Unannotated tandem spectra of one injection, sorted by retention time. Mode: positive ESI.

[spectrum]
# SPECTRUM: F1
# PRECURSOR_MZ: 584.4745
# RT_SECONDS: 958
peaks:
'582.4446': 3174
'567.4294': 4258
'567.1512': 2258
'566.3779': 4448
'565.3802': 1765
'554.3439': 10000
'551.5157': 1720
'539.1835': 2061
'522.2659': 1653
'497.3741': 2065
'439.2665': 1689
'371.2068': 4258
'369.1771': 2467
'328.2609': 2303
'326.3736': 4575
'273.9390': 1565
'272.0463': 1591
'235.1159': 1594

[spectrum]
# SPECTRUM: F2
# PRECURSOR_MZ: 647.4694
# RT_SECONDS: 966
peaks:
'630.4818': 2450
'629.3941': 4995
'546.3553': 3005
'545.3610': 10000
'544.2706': 805
'534.3027': 787
'533.3550': 848
'521.3912': 852
'519.3292': 1509
'518.3054': 2474
'517.3318': 9644
'505.3582': 799
'449.2826': 1877
'435.2384': 1904
'338.2459': 712
'337.2268': 2114
'335.1554': 1042
'309.1561': 809

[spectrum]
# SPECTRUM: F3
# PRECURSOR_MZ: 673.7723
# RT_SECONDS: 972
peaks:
'656.4405': 2605
'655.4161': 4360
'639.3656': 1681
'638.4242': 1517
'637.4233': 5483
'602.4258': 2573
'601.4370': 8555
'585.4006': 1530
'561.3247': 1464
'545.3546': 1226
'544.3746': 5420
'543.3582': 10000
'542.3341': 2216
'519.3934': 1187
'449.2444': 1385
'393.2501': 1177
'375.2447': 1237
'337.2426': 1155

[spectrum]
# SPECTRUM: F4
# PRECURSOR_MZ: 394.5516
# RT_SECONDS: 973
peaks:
'377.3520': 1313
'349.1906': 1605
'335.2939': 1226
'324.1751': 1497
'323.1861': 4819
'322.2189': 4167
'311.2196': 1179
'282.2066': 1492
'269.1628': 3401
'268.1408': 9434
'267.0960': 1527
'253.1752': 1154
'252.1614': 1445
'249.1028': 1113
'199.0724': 1188
'135.0928': 1121
'134.0832': 10000
'130.1243': 1387

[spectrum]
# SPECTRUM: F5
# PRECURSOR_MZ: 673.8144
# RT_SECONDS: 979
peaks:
'657.3600': 518
'656.4540': 3262
'655.4489': 4536
'637.3497': 1187
'617.4429': 490
'602.2946': 887
'601.4440': 2050
'586.3926': 2156
'585.3917': 5430
'573.3568': 490
'562.4304': 1103
'561.3882': 4019
'545.3357': 2595
'544.3718': 10000
'543.3707': 3696
'391.2471': 1191
'336.2209': 499
'335.1452': 1219

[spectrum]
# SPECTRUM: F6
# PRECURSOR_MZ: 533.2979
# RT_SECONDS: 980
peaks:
'531.3563': 6445
'516.4465': 3035
'515.3660': 10000
'487.2158': 1191
'475.2320': 1686
'459.3961': 1185
'443.4462': 959
'442.3319': 1404
'441.3805': 4133
'423.3667': 939
'407.2710': 947
'390.9618': 1035
'349.1263': 3420
'271.2982': 920
'265.2094': 1401
'196.1318': 1081
'195.0890': 2412
'149.1689': 1067

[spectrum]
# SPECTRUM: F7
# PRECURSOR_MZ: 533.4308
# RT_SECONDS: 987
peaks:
'531.3851': 10000
'517.3955': 842
'516.4256': 1279
'515.3148': 2681
'513.4935': 659
'489.3741': 1753
'487.2675': 1301
'486.4122': 1133
'485.4279': 991
'483.4377': 915
'467.2035': 1057
'441.3771': 762
'423.2513': 1107
'421.2133': 706
'405.2165': 742
'349.1508': 1622
'339.2618': 865
'159.0803': 924

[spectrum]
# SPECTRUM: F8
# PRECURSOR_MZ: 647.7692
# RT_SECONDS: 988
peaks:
'630.3799': 449
'629.4083': 834
'628.3805': 231
'559.3535': 300
'521.3421': 531
'520.3521': 3069
'519.3521': 10000
'518.3878': 1028
'517.3475': 280
'490.2953': 219
'391.2383': 255
'335.1783': 403
'263.1138': 250

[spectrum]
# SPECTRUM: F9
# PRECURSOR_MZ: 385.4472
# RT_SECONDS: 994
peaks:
'368.3039': 2883
'367.3242': 10000
'311.2740': 544
'283.1886': 668
'259.1699': 540
'255.1357': 1545
'241.1490': 2095
'231.1145': 618
'229.0922': 561
'227.1334': 873
'219.1830': 713
'215.1606': 991
'213.1189': 633
'201.1241': 763
'187.1036': 753
'145.0110': 604
'123.1169': 564
'109.0979': 1128

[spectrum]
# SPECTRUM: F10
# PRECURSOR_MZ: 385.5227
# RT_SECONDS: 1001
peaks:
'368.3111': 2827
'367.2724': 10000
'327.3969': 662
'311.2159': 641
'269.1306': 649
'255.1457': 1884
'241.1355': 2025
'227.1269': 739
'215.1768': 722
'213.1091': 701
'201.1487': 793
'199.1219': 758
'187.0699': 1102
'177.0732': 1001
'163.1631': 765
'145.0783': 1034
'131.0871': 676
'109.0535': 842

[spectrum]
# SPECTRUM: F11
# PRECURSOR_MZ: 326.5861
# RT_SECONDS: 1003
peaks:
'187.2166': 1165
'186.1911': 10000
'184.1777': 330

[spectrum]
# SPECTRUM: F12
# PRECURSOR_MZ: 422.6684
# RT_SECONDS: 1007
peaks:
'377.1873': 494
'364.1891': 246
'351.3170': 735
'350.2095': 905
'338.2200': 876
'337.2335': 4653
'336.2279': 10000
'323.2498': 306
'322.1982': 1177
'308.2451': 288
'297.1705': 268
'296.2266': 1448
'195.0812': 612
'190.0983': 243
'162.2071': 361
'148.0765': 938
'135.0577': 632
'134.1009': 3657

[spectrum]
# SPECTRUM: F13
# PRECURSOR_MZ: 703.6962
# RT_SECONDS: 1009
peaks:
'667.5101': 3281
'666.0865': 4910
'665.5244': 3342
'664.2408': 3279
'577.2806': 5396
'574.3342': 3550
'570.3496': 6123
'569.2906': 10000
'543.8032': 3892
'530.2576': 5864
'529.3978': 3496
'520.3659': 4246
'495.4472': 3462
'490.3753': 3418
'489.4042': 5474
'435.1781': 3455
'419.1010': 9106
'387.9920': 8208

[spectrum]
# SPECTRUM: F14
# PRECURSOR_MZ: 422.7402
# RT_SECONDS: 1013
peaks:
'378.3220': 210
'377.2440': 366
'351.2233': 712
'350.2668': 1148
'338.2203': 547
'337.2332': 3765
'336.2201': 10000
'323.3024': 232
'322.2541': 1050
'296.2464': 600
'195.0908': 312
'148.0583': 1285
'135.0732': 227
'134.0919': 2289

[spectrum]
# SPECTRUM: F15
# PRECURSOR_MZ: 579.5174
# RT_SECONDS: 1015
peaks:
'563.2679': 3171
'562.4471': 10000
'561.3797': 8379
'560.3784': 6812
'546.2391': 3445
'535.3619': 4043
'519.1799': 3240
'509.1552': 4734
'449.3090': 3137
'425.0663': 4014
'419.1168': 3311
'406.2878': 6382
'356.1047': 5742
'355.0159': 6230
'354.1912': 3623
'349.1286': 4512
'321.2313': 3940
'199.0432': 3735

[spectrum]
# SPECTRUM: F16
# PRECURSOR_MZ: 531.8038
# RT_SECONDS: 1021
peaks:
'516.3030': 2115
'515.5453': 2681
'515.2422': 2549
'514.4248': 2595
'489.1841': 1809
'487.2500': 2070
'485.1302': 1953
'483.3637': 1714
'473.3778': 3164
'458.3221': 1807
'418.2542': 3772
'400.1991': 3994
'349.0922': 4856
'347.3354': 1981
'339.3498': 3696
'251.0928': 4680
'195.0012': 10000
'177.0291': 1744

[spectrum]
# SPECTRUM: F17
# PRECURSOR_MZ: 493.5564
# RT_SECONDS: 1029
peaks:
'477.3556': 4443
'476.4881': 3252
'476.2122': 2810
'475.3955': 10000
'474.4431': 2483
'447.0878': 2590
'419.3804': 5518
'401.3019': 2712
'383.2788': 3857
'381.2095': 5483
'349.1077': 2196
'321.1931': 2920
'318.2318': 2423
'265.2349': 6353
'248.1479': 3118
'247.1543': 2029
'200.0520': 2285
'155.1015': 2450

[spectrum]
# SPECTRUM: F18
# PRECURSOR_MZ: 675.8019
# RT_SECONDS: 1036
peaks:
'659.3982': 581
'658.4865': 1189
'657.4612': 2522
'563.2921': 501
'546.3234': 3428
'545.3306': 10000
'533.3473': 1036
'521.3754': 938
'504.4416': 598
'503.3901': 473
'463.1618': 505
'449.2570': 1117
'377.1699': 515
'361.2916': 482
'338.1081': 510
'337.2101': 1024
'336.1598': 667
'321.2138': 1008

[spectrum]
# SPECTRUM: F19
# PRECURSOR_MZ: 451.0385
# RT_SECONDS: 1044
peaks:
'433.3917': 1343
'432.3086': 1907
'401.3921': 1802
'399.3954': 1746
'379.2321': 2593
'378.2390': 2421
'368.3629': 1511
'350.3425': 1432
'338.2350': 2318
'323.1776': 1982
'322.2144': 10000
'312.3623': 5957
'306.1451': 3049
'239.1179': 2362
'235.0681': 1530
'191.0847': 1702
'190.1418': 7734
'134.0718': 3425

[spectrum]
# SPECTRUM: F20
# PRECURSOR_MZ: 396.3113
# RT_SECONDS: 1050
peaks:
'394.2767': 1353
'378.3282': 657
'377.2728': 4871
'349.2109': 1007
'348.1405': 635
'341.3648': 2004
'340.3816': 10000
'323.2661': 1377
'322.2483': 826
'311.1842': 4194
'307.1478': 531
'293.2187': 925
'284.3055': 654
'269.1222': 891
'251.0864': 1048
'241.1378': 544
'134.1147': 2878
'130.1511': 6807

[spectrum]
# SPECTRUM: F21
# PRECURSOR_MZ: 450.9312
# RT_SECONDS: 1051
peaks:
'433.3240': 4343
'432.4043': 4741
'420.3293': 1899
'419.2455': 1541
'406.2331': 1431
'401.4465': 2382
'399.4184': 1895
'368.3762': 2025
'338.0953': 1636
'337.1041': 3206
'322.2098': 3284
'321.0716': 2778
'312.3291': 10000
'303.2031': 2092
'239.0880': 4771
'190.1494': 2010
'172.2118': 1429
'134.0549': 2131

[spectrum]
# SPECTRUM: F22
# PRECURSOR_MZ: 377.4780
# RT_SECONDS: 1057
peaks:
'335.2501': 874
'311.1687': 695
'307.1557': 1512
'297.2236': 1565
'294.2074': 1990
'293.1693': 10000
'283.1996': 1860
'269.1915': 906
'253.1814': 2046
'252.1326': 1681
'251.1611': 4968
'237.0922': 672
'227.1505': 1223
'211.1252': 676
'209.0898': 632
'197.0533': 786
'195.1085': 1164
'183.1371': 1022

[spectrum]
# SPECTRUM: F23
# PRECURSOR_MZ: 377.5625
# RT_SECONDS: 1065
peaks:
'335.2806': 876
'307.1791': 2279
'297.2216': 2710
'295.1487': 931
'294.1758': 908
'293.1891': 10000
'283.1409': 1752
'265.0927': 1388
'253.1681': 3057
'251.1480': 3713
'237.1518': 2062
'227.1359': 1453
'225.1474': 1027
'209.0793': 1602
'199.0940': 845
'197.0638': 2318
'195.0755': 1582
'157.0247': 1033

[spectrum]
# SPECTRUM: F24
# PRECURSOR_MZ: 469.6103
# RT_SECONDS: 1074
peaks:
'448.3180': 1617
'441.3177': 4077
'434.2687': 3376
'421.3019': 2192
'420.2419': 2827
'407.2450': 4070
'406.2400': 2217
'385.3017': 3533
'371.1059': 1595
'342.2084': 2137
'341.1828': 2421
'339.1515': 10000
'337.1249': 4285
'329.2298': 2085
'328.1716': 4314
'327.1662': 1932
'300.7205': 1990
'300.2527': 6665

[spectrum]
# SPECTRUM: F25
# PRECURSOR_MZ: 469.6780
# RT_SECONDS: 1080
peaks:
'441.7733': 2012
'441.2691': 1575
'434.2585': 4678
'428.2868': 1782
'420.3108': 1573
'406.2310': 2756
'405.7581': 1675
'392.2385': 3052
'385.2246': 1914
'341.1535': 3684
'340.1233': 2401
'339.1392': 10000
'337.1315': 2849
'335.1412': 1898
'328.7010': 1620
'328.1413': 1782
'327.1803': 2003
'300.2313': 4353

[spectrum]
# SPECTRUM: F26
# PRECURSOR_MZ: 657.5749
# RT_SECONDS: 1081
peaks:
'646.4288': 808
'640.4370': 1021
'639.3141': 900
'638.5977': 895
'638.0399': 1148
'637.5363': 1545
'631.1838': 958
'614.5861': 910
'599.2504': 759
'573.5549': 1033
'560.2787': 962
'377.2772': 2837
'375.2602': 5112
'337.2471': 1002
'320.1176': 930
'319.2125': 10000
'295.2145': 839
'267.1841': 809

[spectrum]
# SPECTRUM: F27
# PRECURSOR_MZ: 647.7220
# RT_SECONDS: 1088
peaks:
'629.3500': 287
'593.3465': 470
'592.3237': 1182
'591.3302': 3711
'535.3110': 575
'479.2594': 449
'442.2853': 2524
'441.2585': 10000
'423.1248': 311
'403.1725': 423
'386.2531': 613
'385.2023': 3223
'347.1806': 1197
'330.1806': 482
'329.1909': 1573
'291.0940': 1389
'273.0717': 405
'235.0638': 746

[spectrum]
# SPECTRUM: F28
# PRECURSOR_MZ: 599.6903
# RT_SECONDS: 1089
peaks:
'589.6733': 550
'582.2666': 694
'581.6099': 762
'581.4426': 3291
'580.4730': 10000
'579.8071': 719
'579.3225': 1156
'578.1678': 777
'576.1139': 537
'563.5802': 671
'562.5444': 1750
'544.3855': 1198
'543.4174': 1267
'535.9141': 546
'525.4268': 939
'341.2703': 644
'319.1898': 961
'201.1653': 585

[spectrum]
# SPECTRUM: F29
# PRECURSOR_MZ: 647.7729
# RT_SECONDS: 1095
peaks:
'631.3322': 316
'629.4478': 319
'592.3896': 999
'591.2996': 3945
'535.2413': 573
'479.1013': 302
'442.2481': 2090
'441.2682': 10000
'403.2032': 320
'386.1977': 796
'385.1560': 2455
'347.2432': 341
'347.0118': 879
'329.1426': 1628
'292.0807': 413
'291.0668': 1085
'274.1100': 462
'235.0025': 912

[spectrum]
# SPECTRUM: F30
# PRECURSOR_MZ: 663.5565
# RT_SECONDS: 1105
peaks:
'647.3132': 334
'646.4900': 366
'643.9440': 433
'618.5239': 454
'615.5667': 480
'608.3483': 2247
'607.3191': 10000
'603.2410': 385
'601.4950': 411
'552.9767': 367
'552.2655': 1794
'551.8985': 453
'551.2749': 6860
'549.3394': 889
'523.4834': 377
'497.2838': 477
'496.2175': 1691
'495.2911': 1946

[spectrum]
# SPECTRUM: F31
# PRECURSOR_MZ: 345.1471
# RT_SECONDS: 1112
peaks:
'328.1804': 1302
'327.1829': 4883
'313.1229': 2493
'296.1047': 845
'295.1189': 4551
'285.2150': 781
'284.0331': 1147
'277.1926': 1263
'267.1964': 717
'253.1942': 974
'246.0096': 1372
'244.9581': 10000
'240.0949': 765
'225.1293': 707
'201.1132': 1110
'191.0891': 1166
'189.0892': 1058
'187.0851': 702

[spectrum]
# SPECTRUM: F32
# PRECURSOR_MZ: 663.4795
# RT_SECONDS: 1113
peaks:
'659.4490': 638
'650.2243': 581
'644.1723': 634
'621.4377': 718
'618.5997': 804
'615.5969': 590
'608.4427': 673
'608.2570': 3740
'607.3046': 9819
'603.1106': 916
'552.3062': 3123
'551.2773': 10000
'549.2704': 1464
'523.3801': 677
'496.2253': 1131
'495.2777': 2612
'415.1780': 594
'336.0551': 788

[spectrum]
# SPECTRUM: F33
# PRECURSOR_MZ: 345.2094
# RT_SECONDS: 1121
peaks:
'327.1905': 6455
'313.1548': 3040
'296.1321': 1334
'295.1667': 7686
'285.0721': 934
'284.0533': 1046
'277.1980': 1022
'267.2409': 1466
'245.9390': 1412
'244.9072': 10000
'241.0846': 847
'240.1705': 1038
'237.0583': 980
'235.0757': 942
'231.0441': 865
'191.1715': 1074
'189.0859': 886
'172.9660': 1038

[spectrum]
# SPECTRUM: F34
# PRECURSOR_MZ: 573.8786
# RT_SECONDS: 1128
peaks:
'536.6279': 588
'536.1971': 795
'535.3650': 929
'534.5887': 1105
'534.1826': 1135
'533.9268': 1196
'533.4308': 1311
'533.1140': 1223
'532.6265': 971
'532.3579': 988
'528.7669': 2354
'528.2190': 1455
'527.7460': 10000
'526.7725': 1522
'525.7640': 2195
'514.6998': 1936
'513.7087': 8179
'511.7603': 1208

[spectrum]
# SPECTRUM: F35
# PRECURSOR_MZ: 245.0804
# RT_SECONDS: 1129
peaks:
'243.0141': 663
'229.0951': 607
'228.7986': 1584
'228.0613': 1475
'227.0902': 841
'224.8213': 1787
'219.9077': 476
'218.9660': 471
'217.1019': 3013
'203.8899': 516
'196.9593': 617
'172.9480': 10000
'170.9879': 1146
'120.0486': 1334

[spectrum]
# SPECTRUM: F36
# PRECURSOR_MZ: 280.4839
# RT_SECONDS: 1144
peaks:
'263.1597': 1219
'261.1595': 273
'252.0775': 370
'249.1814': 237
'248.0138': 384
'245.1506': 699
'231.0979': 275
'230.0460': 248
'205.0153': 491
'182.0323': 693
'181.0057': 926
'180.0265': 10000
'174.0732': 237
'161.1174': 264
'153.0214': 1609
'148.0027': 441
'123.0808': 502
'120.0383': 293

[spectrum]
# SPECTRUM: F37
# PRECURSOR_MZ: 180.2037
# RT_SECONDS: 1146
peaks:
'178.0211': 521
'176.9897': 797
'161.9780': 1309
'160.9110': 2426
'159.8876': 10000
'158.9022': 5649
'155.8660': 1320
'153.1131': 1364
'111.0145': 270

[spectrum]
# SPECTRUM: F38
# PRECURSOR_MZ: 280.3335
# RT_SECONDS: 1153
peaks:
'263.1603': 1820
'261.0737': 543
'252.1178': 400
'249.0267': 439
'245.1263': 889
'243.1445': 419
'230.0285': 269
'211.0182': 237
'209.0098': 247
'207.1059': 363
'205.0362': 261
'182.0013': 641
'181.0135': 842
'180.0406': 10000
'153.0399': 1060
'151.0374': 392
'148.0129': 370
'120.0979': 279

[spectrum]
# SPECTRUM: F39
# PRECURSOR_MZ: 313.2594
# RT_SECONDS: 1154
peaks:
'296.8342': 2471
'296.1462': 3269
'289.7007': 8159
'269.7594': 3674
'265.9592': 1790
'258.2349': 3948
'257.2217': 10000
'253.8717': 2229
'237.2439': 4692
'221.0537': 3098
'219.1232': 2278
'178.8788': 2043
'152.0846': 1960
'151.1230': 3242
'137.0047': 6543
'123.1197': 4128
'111.1294': 3379
'109.1392': 5415

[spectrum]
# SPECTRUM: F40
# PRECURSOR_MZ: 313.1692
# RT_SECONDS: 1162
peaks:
'296.1960': 4861
'293.2161': 6050
'269.7649': 4526
'267.9916': 3606
'257.2599': 3984
'257.0414': 9492
'253.9769': 4253
'239.2027': 7197
'219.1303': 3328
'218.0530': 4209
'204.9776': 3237
'199.0887': 3147
'187.0533': 4949
'167.1177': 3286
'138.0220': 3831
'121.1383': 3940
'109.0601': 10000
'107.0757': 4141

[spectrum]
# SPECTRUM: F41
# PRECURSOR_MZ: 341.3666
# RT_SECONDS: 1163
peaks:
'335.8343': 2661
'323.1469': 2900
'322.2710': 7568
'315.1472': 5908
'311.1489': 3940
'295.7321': 3232
'294.9410': 3843
'294.7779': 4756
'285.1374': 10000
'282.8732': 3711
'266.9904': 3855
'266.3029': 3291
'223.2406': 3162
'163.1896': 2903
'152.0536': 4326
'144.1686': 2712
'122.9905': 3210
'111.0843': 3398

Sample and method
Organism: Fungi
MS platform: amaZon X
Preparation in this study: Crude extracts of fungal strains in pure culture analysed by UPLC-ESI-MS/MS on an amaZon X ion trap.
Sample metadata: method: UPLC-ESI-MS/MS, amaZon X; material: crude extract of pure fungal culture; setting: root endosphere isolate
Data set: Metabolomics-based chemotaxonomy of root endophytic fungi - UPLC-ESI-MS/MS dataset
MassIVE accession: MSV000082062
